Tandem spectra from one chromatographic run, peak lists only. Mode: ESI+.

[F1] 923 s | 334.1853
"Peak m/z","abundance"
"317.209","100"
"316.236","74"
"171.140","28"
"157.146","27"
"113.086","24"
"115.124","23"
"99.115","21"
"167.138","20"
"111.064","16"
"169.112","14"
"123.161","13"
"299.271","12"
"298.227","11"
"274.308","10"
"215.213","9"
"271.180","9"
"187.188","9"
"155.053","9"
"131.014","9"
"204.193","8"
"109.059","8"
"140.906","7"
"145.153","7"
"125.031","7"
"290.135","7"
"289.284","6"
"306.305","6"
"147.149","6"

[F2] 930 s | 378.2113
"Peak m/z","abundance"
"360.304","100"
"361.206","62"
"99.109","44"
"97.018","35"
"248.193","34"
"157.104","34"
"318.353","33"
"343.176","31"
"115.114","31"
"141.104","29"
"369.229","28"
"123.122","22"
"113.064","22"
"111.152","18"
"101.138","17"
"342.134","16"
"359.371","14"
"109.093","12"
"159.028","11"
"311.282","10"
"332.304","9"
"231.245","9"
"320.325","9"
"361.950","8"
"289.220","8"
"348.698","8"
"131.111","7"
"243.117","7"

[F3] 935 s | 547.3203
"Peak m/z","abundance"
"529.468","100"
"530.398","48"
"528.656","35"
"487.356","17"
"417.396","16"
"346.204","16"
"489.392","14"
"345.186","10"
"459.222","9"
"511.449","8"
"512.423","8"
"347.287","7"
"447.402","6"
"502.910","5"
"305.309","5"
"415.475","5"
"473.358","5"
"471.382","5"
"363.273","5"
"401.259","5"
"538.605","5"
"501.426","5"
"443.450","4"
"433.118","4"
"321.294","4"
"515.476","4"
"393.407","4"
"475.370","4"

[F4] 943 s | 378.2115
"Peak m/z","abundance"
"360.361","100"
"361.255","70"
"99.083","55"
"115.006","46"
"113.108","37"
"157.156","32"
"97.081","30"
"123.143","29"
"141.126","26"
"359.333","26"
"248.150","25"
"101.120","22"
"111.066","22"
"343.197","22"
"317.954","19"
"95.109","16"
"155.028","15"
"231.103","12"
"191.051","12"
"289.236","11"
"342.326","10"
"139.077","10"
"142.147","9"
"290.246","8"
"195.163","7"
"206.157","7"
"213.129","7"
"320.124","7"

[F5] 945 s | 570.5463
"Peak m/z","abundance"
"272.292","100"
"553.487","71"
"225.240","54"
"254.308","18"
"496.571","17"
"328.362","16"
"552.499","13"
"514.461","12"
"535.479","9"
"371.306","8"
"271.306","8"
"311.389","7"
"135.159","7"
"561.945","6"
"121.159","6"
"137.151","5"
"123.164","5"
"272.956","5"
"151.188","4"
"215.202","4"
"512.422","4"
"153.173","3"
"551.639","3"
"510.244","3"
"495.089","3"
"534.635","3"
"440.426","3"
"554.258","3"

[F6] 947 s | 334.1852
"Peak m/z","abundance"
"317.142","100"
"316.193","61"
"101.049","25"
"169.041","25"
"97.124","25"
"113.065","23"
"115.155","21"
"299.304","18"
"149.109","17"
"99.078","15"
"171.160","14"
"109.105","14"
"167.109","14"
"111.139","11"
"276.215","11"
"274.176","10"
"123.080","10"
"141.147","10"
"271.226","10"
"157.091","9"
"257.181","8"
"249.212","8"
"275.166","8"
"215.184","8"
"187.070","7"
"206.233","7"
"153.144","6"
"246.171","5"

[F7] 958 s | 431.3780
"Peak m/z","abundance"
"165.164","100"
"166.127","56"
"412.390","41"
"402.393","40"
"205.168","20"
"206.159","17"
"163.185","13"
"219.161","9"
"220.157","9"
"164.199","8"
"191.163","8"
"311.364","6"
"175.151","6"
"192.147","6"
"149.150","5"
"413.368","5"
"304.257","5"
"177.149","5"
"403.376","5"
"360.326","5"
"374.345","5"
"318.315","5"
"176.169","5"
"233.205","5"
"167.125","4"
"234.189","4"
"290.213","4"
"346.344","4"

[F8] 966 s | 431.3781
"Peak m/z","abundance"
"165.124","100"
"166.106","71"
"412.411","32"
"402.371","31"
"413.409","23"
"205.136","20"
"206.116","19"
"403.408","18"
"167.105","17"
"163.139","14"
"164.168","12"
"311.348","12"
"219.142","11"
"220.149","9"
"191.090","7"
"207.205","7"
"192.139","7"
"175.137","6"
"312.321","6"
"304.273","6"
"234.242","5"
"177.176","5"
"318.324","5"
"176.165","5"
"360.387","5"
"149.149","5"
"179.096","4"
"332.329","4"

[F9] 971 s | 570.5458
"Peak m/z","abundance"
"272.307","100"
"225.189","47"
"254.266","19"
"328.324","14"
"496.583","13"
"135.119","8"
"149.111","7"
"553.472","6"
"271.337","6"
"207.180","5"
"123.094","5"
"137.103","5"
"121.066","4"
"514.522","4"
"151.164","4"
"552.510","4"
"163.170","3"
"253.261","3"
"125.122","2"
"283.327","2"

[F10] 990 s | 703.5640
"Peak m/z","abundance"
"184.075","100"
"185.065","24"
"685.669","11"
"684.692","8"
"186.067","7"

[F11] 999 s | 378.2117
"Peak m/z","abundance"
"361.207","100"
"360.322","96"
"114.997","59"
"99.085","51"
"157.084","47"
"123.154","45"
"359.417","44"
"97.134","37"
"111.136","35"
"248.201","34"
"141.072","29"
"318.286","27"
"113.066","24"
"101.114","24"
"319.257","18"
"159.119","17"
"342.409","14"
"109.138","14"
"137.123","14"
"343.168","13"
"290.282","12"
"320.277","12"
"142.116","12"
"231.181","12"
"139.033","11"
"195.118","11"
"341.321","10"
"334.405","9"

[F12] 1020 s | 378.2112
"Peak m/z","abundance"
"360.327","100"
"361.219","78"
"99.093","53"
"123.136","50"
"248.177","47"
"157.054","40"
"141.154","33"
"113.139","30"
"359.335","27"
"343.277","25"
"111.127","21"
"318.291","18"
"95.116","18"
"155.183","16"
"290.302","14"
"320.356","14"
"334.311","13"
"159.024","13"
"342.295","12"
"234.272","12"
"304.244","11"
"322.349","11"
"295.238","11"
"85.112","11"
"137.159","10"
"231.151","9"
"142.095","9"
"301.252","9"

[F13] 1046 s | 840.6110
"Peak m/z","abundance"
"184.018","100"
"781.590","58"
"802.614","54"
"782.604","35"
"657.476","13"
"803.626","8"
"780.747","6"
"655.691","4"
"627.558","4"

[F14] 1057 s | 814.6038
"Peak m/z","abundance"
"756.619","100"
"629.608","33"
"673.719","11"
"628.610","9"
"673.051","7"
"755.858","7"
"754.583","4"
"627.615","4"
"502.406","4"
"544.400","3"
"504.384","2"

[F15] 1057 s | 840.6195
"Peak m/z","abundance"
"782.649","100"
"781.500","56"
"655.675","23"
"780.499","19"
"657.509","16"
"502.308","9"
"500.283","9"
"184.166","9"
"804.646","8"
"584.421","6"
"822.723","6"
"478.394","5"
"805.721","4"
"654.642","4"
"479.396","3"
"823.637","3"
"778.642","3"
"653.731","3"
"796.885","2"
"806.753","2"
"656.636","2"
"501.317","2"

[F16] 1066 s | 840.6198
"Peak m/z","abundance"
"184.073","100"
"657.487","21"
"146.982","10"
"502.326","6"
"125.000","4"
"824.034","4"
"597.215","4"
"171.929","4"
"286.835","4"
"274.194","3"
"302.228","3"

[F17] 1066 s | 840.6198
"Peak m/z","abundance"
"781.597","100"
"782.651","74"
"655.669","29"
"780.632","25"
"657.525","16"
"502.364","14"
"184.080","13"
"822.667","9"
"823.609","9"
"808.684","8"
"654.619","7"
"804.697","6"
"570.609","6"
"479.471","4"
"728.622","4"
"805.645","4"
"501.180","4"
"710.679","4"
"699.784","3"
"778.535","3"
"708.563","3"
"500.236","3"
"517.311","3"
"793.768","3"
"437.187","3"
"407.308","2"
"730.833","2"
"353.303","2"

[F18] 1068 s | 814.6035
"Peak m/z","abundance"
"629.673","100"
"673.475","28"
"756.693","28"
"628.736","16"
"755.666","14"
"627.741","11"
"184.078","11"
"754.667","9"
"796.763","6"
"797.701","5"
"674.319","5"
"782.533","3"
"502.378","3"
"779.732","3"

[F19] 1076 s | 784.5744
"Peak m/z","abundance"
"184.103","100"
"185.062","16"
"724.558","10"
"725.568","6"
"186.054","2"

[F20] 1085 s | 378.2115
"Peak m/z","abundance"
"360.293","100"
"361.173","71"
"98.980","55"
"115.147","42"
"156.984","42"
"113.104","37"
"248.231","29"
"123.159","25"
"111.127","23"
"318.131","23"
"343.321","20"
"290.308","19"
"101.042","19"
"320.276","12"
"342.349","10"
"289.360","10"
"155.135","10"
"319.260","9"
"368.865","9"
"231.253","8"
"301.249","8"
"303.323","7"
"264.249","7"
"159.189","7"
"135.132","7"
"139.106","7"
"229.132","6"
"171.139","6"

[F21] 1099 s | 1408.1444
"Peak m/z","abundance"
"704.692","100"
"703.799","86"
"887.783","73"
"886.864","56"
"705.657","18"
"888.724","17"
"718.737","4"
"717.758","4"
"686.729","3"
"685.716","3"

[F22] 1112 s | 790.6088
"Peak m/z","abundance"
"732.634","100"
"184.026","39"
"649.529","19"
"524.349","4"
"731.782","3"
"730.590","3"

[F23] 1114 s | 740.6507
"Peak m/z","abundance"
"184.114","100"
"185.096","20"
"710.906","16"
"722.795","12"
"186.088","8"
"721.896","5"
"681.596","3"
"599.639","3"

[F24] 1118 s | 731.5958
"Peak m/z","abundance"
"184.073","100"
"185.077","26"
"186.077","11"
"125.000","2"

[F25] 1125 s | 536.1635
"Peak m/z","abundance"
"281.051","100"
"299.061","96"
"149.045","61"
"415.036","59"
"344.976","22"
"221.084","15"
"359.028","15"
"341.017","15"
"223.063","12"
"167.055","10"
"147.065","10"
"326.965","10"
"239.095","5"
"225.043","5"
"355.069","3"
"503.107","3"

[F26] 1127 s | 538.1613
"Peak m/z","abundance"
"417.034","100"
"149.045","94"
"301.058","89"
"283.048","89"
"281.050","80"
"299.061","79"
"300.062","39"
"282.051","38"
"346.973","27"
"151.041","25"
"343.015","19"
"361.026","17"
"167.055","17"
"221.084","16"
"416.035","16"
"223.066","15"
"415.036","15"
"328.963","13"
"147.065","13"
"344.977","12"
"150.044","12"
"345.975","9"
"341.015","9"
"225.058","8"
"359.027","7"
"505.107","7"
"360.028","6"
"239.094","6"

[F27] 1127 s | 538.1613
"Peak m/z","abundance"
"521.165","100"
"505.068","44"
"283.046","11"
"281.079","8"
"520.312","7"
"282.056","5"
"301.013","3"
"299.175","3"

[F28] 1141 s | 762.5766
"Peak m/z","abundance"
"184.073","100"
"185.076","43"
"186.077","43"
"187.081","9"
"124.999","3"

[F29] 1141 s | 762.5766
"Peak m/z","abundance"
"184.072","100"
"186.063","51"
"185.066","50"
"187.035","12"

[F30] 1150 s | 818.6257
"Peak m/z","abundance"
"184.064","100"
"760.677","15"
"759.618","10"
"780.638","4"
"791.085","2"

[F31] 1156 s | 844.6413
"Peak m/z","abundance"
"785.592","100"
"786.668","68"
"806.626","57"
"784.708","20"
"184.039","19"
"807.680","19"
"661.572","10"
"773.492","6"
"826.541","3"
"660.448","2"

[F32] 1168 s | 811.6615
"Peak m/z","abundance"
"184.050","100"
"185.057","23"
"186.070","10"

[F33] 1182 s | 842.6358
"Peak m/z","abundance"
"783.693","100"
"784.750","84"
"184.096","15"
"782.705","14"
"659.566","3"
"781.936","3"
"767.652","2"
"550.380","2"
"657.677","2"
"810.653","2"
"544.478","2"

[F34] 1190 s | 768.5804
"Peak m/z","abundance"
"184.069","100"
"185.078","18"
"527.385","9"
"709.572","6"
"526.363","4"
"186.047","4"
"481.399","2"
"528.457","2"

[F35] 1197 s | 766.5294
"Peak m/z","abundance"
"184.073","100"
"625.518","46"
"341.304","22"
"706.486","10"
"146.982","8"
"707.490","7"
"95.085","2"
"328.263","2"
"201.163","2"

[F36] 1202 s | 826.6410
"Peak m/z","abundance"
"184.073","100"
"279.145","16"
"91.998","6"
"531.408","5"
"670.533","5"
"603.212","5"
"670.594","5"
"362.170","5"
"167.817","4"
"500.310","4"
"505.898","4"
"401.132","4"
"751.291","4"

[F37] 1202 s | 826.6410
"Peak m/z","abundance"
"767.668","100"
"768.710","51"
"279.214","23"
"184.035","19"
"643.667","14"
"808.890","13"
"464.453","12"
"796.898","8"
"764.824","8"
"794.795","8"
"462.317","7"
"790.614","7"
"520.438","7"
"783.885","7"
"545.447","6"
"685.939","6"
"280.219","5"
"185.118","4"
"810.676","4"
"766.506","4"
"552.445","3"
"765.762","3"
"463.508","3"
"672.609","3"
"788.161","3"
"527.516","3"
"728.813","3"
"711.863","3"

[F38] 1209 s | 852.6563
"Peak m/z","abundance"
"793.715","100"
"794.779","95"
"792.698","22"
"834.717","21"
"816.716","20"
"820.589","18"
"669.607","17"
"464.485","15"
"735.737","14"
"490.468","13"
"835.848","12"
"279.124","10"
"283.330","10"
"702.102","9"
"817.624","9"
"809.256","7"
"184.161","7"
"789.749","7"
"843.883","7"
"494.573","6"
"478.351","6"
"814.275","6"
"487.260","5"
"579.636","5"
"622.477","5"
"570.413","4"
"736.607","4"
"812.936","4"

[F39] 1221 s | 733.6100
"Peak m/z","abundance"
"184.073","100"
"185.077","27"
"186.077","10"

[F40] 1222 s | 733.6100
"Peak m/z","abundance"
"184.039","100"
"185.039","27"
"715.733","23"
"186.106","12"

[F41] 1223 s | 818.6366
"Peak m/z","abundance"
"760.714","100"
"759.637","34"
"184.145","33"
"758.693","5"
"677.644","3"
"478.374","3"
"635.673","2"

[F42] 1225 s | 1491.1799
"Peak m/z","abundance"
"943.785","100"
"760.716","75"
"731.740","53"
"774.813","8"
"745.729","4"

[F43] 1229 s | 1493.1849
"Peak m/z","abundance"
"944.859","100"
"761.740","77"
"943.811","70"
"732.709","63"
"945.889","59"
"760.744","52"
"762.742","37"
"731.748","35"
"733.804","24"
"775.798","9"
"774.769","6"
"1434.320","4"
"746.820","4"
"776.787","4"
"730.922","3"
"747.736","3"
"714.917","2"

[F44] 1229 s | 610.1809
"Peak m/z","abundance"
"355.070","100"
"285.009","39"
"221.084","36"
"149.045","23"
"299.061","22"
"281.051","22"
"400.984","18"
"239.095","14"
"266.999","12"
"415.036","10"
"418.995","8"
"344.976","7"
"147.065","4"
"167.055","4"
"225.043","3"
"326.965","3"

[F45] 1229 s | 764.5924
"Peak m/z","abundance"
"184.070","100"
"185.075","49"
"186.062","45"
"187.027","11"
"637.018","8"
"478.344","4"
"577.683","4"
"504.384","3"
"623.959","3"
"735.597","3"
"476.898","3"

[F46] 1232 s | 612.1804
"Peak m/z","abundance"
"357.067","100"
"355.070","76"
"356.070","59"
"221.084","41"
"285.009","34"
"149.045","33"
"287.006","20"
"281.050","20"
"402.982","18"
"299.061","18"
"239.095","18"
"286.009","16"
"223.080","16"
"283.048","14"
"222.085","14"
"417.034","13"
"301.058","13"
"282.051","11"
"300.062","10"
"401.984","10"
"266.999","9"
"400.984","9"
"268.996","7"
"420.992","7"
"241.091","7"
"151.041","6"
"415.035","6"
"240.094","6"

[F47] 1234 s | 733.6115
"Peak m/z","abundance"
"184.073","100"
"185.077","26"
"186.077","11"
"125.000","3"

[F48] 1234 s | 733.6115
"Peak m/z","abundance"
"184.061","100"
"185.059","28"
"715.696","17"
"186.058","11"
"609.605","4"
"714.922","3"

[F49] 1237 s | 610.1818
"Peak m/z","abundance"
"355.069","100"
"221.084","29"
"285.009","23"
"281.050","17"
"149.045","16"
"299.061","15"
"400.984","14"
"239.094","11"
"415.036","10"
"266.999","7"
"418.995","5"
"344.976","4"
"167.055","3"
"489.055","2"
"225.043","2"
"147.065","2"

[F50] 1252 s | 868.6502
"Peak m/z","abundance"
"810.719","100"
"809.658","31"
"808.736","20"
"502.513","14"
"584.479","5"
"506.522","4"
"464.355","3"

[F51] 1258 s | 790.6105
"Peak m/z","abundance"
"184.100","100"
"185.077","44"
"186.063","39"
"187.077","11"

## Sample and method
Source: Homo sapiens
MS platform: LTQ Velos ETD
Study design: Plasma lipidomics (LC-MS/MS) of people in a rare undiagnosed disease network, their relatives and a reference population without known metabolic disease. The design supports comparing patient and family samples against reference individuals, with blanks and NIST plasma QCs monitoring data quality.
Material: blood plasma
Clinical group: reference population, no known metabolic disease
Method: LC-MS/MS lipidomics positive mode
Dataset: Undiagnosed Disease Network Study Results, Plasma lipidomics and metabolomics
